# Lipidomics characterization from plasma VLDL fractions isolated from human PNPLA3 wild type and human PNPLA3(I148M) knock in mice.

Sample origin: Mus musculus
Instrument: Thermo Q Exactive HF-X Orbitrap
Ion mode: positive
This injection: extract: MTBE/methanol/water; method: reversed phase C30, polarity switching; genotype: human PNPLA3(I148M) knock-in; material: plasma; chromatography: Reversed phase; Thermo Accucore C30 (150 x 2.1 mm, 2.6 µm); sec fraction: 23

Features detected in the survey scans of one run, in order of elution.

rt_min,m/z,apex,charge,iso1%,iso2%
15.66,378.3211,1.5e5,-,-,-
15.66,209.1649,1.3e5,-,-,-
15.68,1013.9159,1.3e5,-,-,-
15.68,307.1881,1.2e5,-,-,-
15.71,241.0697,1.2e5,-,-,-
15.71,313.1620,1.2e5,-,-,-
15.71,372.2803,1.2e5,-,-,-
15.71,267.1930,1.2e5,-,-,-
15.72,605.5989,1.4e5,-,-,-
15.72,413.3238,1.2e5,-,-,-
15.74,243.0194,1.5e5,-,-,-
15.74,728.5590,1.4e5,-,-,-
15.74,679.6354,1.4e5,-,-,-
15.75,862.6337,1.4e5,-,-,-
15.75,266.1476,1.2e5,-,-,-
15.77,754.5753,3.7e5,1,54,-
15.77,772.6222,2.9e5,-,-,-
15.78,496.3851,1.2e5,-,-,-
15.80,658.6254,5.6e5,1,40,-
15.80,641.5984,3.6e5,1,47,-
15.80,252.1811,1.9e5,-,-,-
15.80,364.3056,1.4e5,-,-,-
15.80,327.2018,1.3e5,-,-,-
15.80,730.6626,1.2e5,-,-,-
15.81,621.6294,2.0e5,-,-,-
15.81,429.3189,1.5e5,-,-,-
15.81,214.1802,1.2e5,-,-,-
15.81,263.1495,1.2e5,-,-,-
15.81,494.4766,1.2e5,-,-,-
15.81,503.4938,1.2e5,-,-,-
15.83,773.6262,1.7e5,-,-,-
15.83,643.6107,1.6e5,-,-,-
15.83,295.2243,1.5e5,-,-,-
15.83,249.1558,1.3e5,-,-,-
15.83,335.2192,1.2e5,-,-,-
15.84,405.1256,2.1e5,-,-,-
15.84,256.0869,1.7e5,-,-,-
15.84,295.2492,1.3e5,-,-,-
15.86,240.1706,1.2e5,-,-,-
15.87,266.1966,1.7e5,-,-,-
15.87,632.5830,1.5e5,-,-,-
15.87,281.2336,1.2e5,-,-,-
15.89,759.6746,1.3e5,-,-,-
15.90,430.3645,1.5e5,-,-,-
15.90,476.3070,1.2e5,-,-,-
15.91,770.6902,1.6e5,-,-,-
15.91,294.9389,1.5e5,-,-,-
15.91,222.1348,1.4e5,-,-,-
15.91,282.1175,1.3e5,-,-,-
15.91,381.1495,1.2e5,-,-,-
15.93,299.2580,2.7e5,-,-,-
15.93,346.3331,2.7e5,-,-,-
15.93,570.5474,2.2e5,-,-,-
15.93,214.0499,2.1e5,-,-,-
15.93,726.6102,1.4e5,-,-,-
15.93,356.9093,1.3e5,-,-,-
15.93,390.2979,1.2e5,-,-,-
15.93,1072.9426,1.2e5,-,-,-
15.93,207.1492,1.2e5,-,-,-
15.93,748.5224,1.2e5,-,-,-
15.93,437.1935,1.2e5,-,-,-
15.93,289.1166,1.1e5,-,-,-
15.95,740.5785,1.8e5,-,-,-
15.95,679.6353,1.3e5,-,-,-
15.95,265.1323,1.2e5,-,-,-
15.95,747.5234,1.2e5,-,-,-
15.96,229.1047,1.4e5,-,-,-
15.98,786.6866,1.4e5,-,-,-
15.98,277.2020,1.2e5,-,-,-
15.99,730.5751,2.4e5,-,-,-
15.99,716.5527,1.6e5,-,-,-
15.99,216.1457,1.2e5,-,-,-
15.99,245.1361,1.2e5,-,-,-
16.00,331.2090,1.2e5,-,-,-
16.00,240.1899,1.1e5,-,-,-
16.02,585.4773,1.2e5,-,-,-
16.03,535.5025,1.9e5,-,-,-
16.03,665.5990,1.6e5,-,-,-
16.06,249.1556,1.1e5,-,-,-
16.08,372.2803,1.2e5,-,-,-
16.09,838.6329,3.5e5,1,60,-
16.09,488.5039,1.1e5,-,-,-
16.11,215.1755,1.3e5,-,-,-
16.12,329.1570,1.1e5,-,-,-
16.14,1000.9013,1.2e5,-,-,-
16.14,313.9962,1.2e5,-,-,-
16.15,900.2831,1.7e5,1,83,-
16.15,224.8949,1.3e5,-,-,-
16.15,392.2880,1.3e5,-,-,-
16.17,565.5672,5.5e5,1,54,-
16.17,885.2680,4.7e5,1,79,79
16.17,903.2786,3.7e5,1,81,53
16.18,263.1865,1.4e5,-,-,-
16.18,251.2230,1.1e5,-,-,-
16.20,587.5496,5.1e5,1,40,-
16.20,227.2118,1.2e5,-,-,-
16.20,327.2019,1.1e5,-,-,-
16.21,497.4247,1.5e5,-,-,-
16.22,245.1362,1.4e5,-,-,-
16.22,366.1394,1.4e5,-,-,-
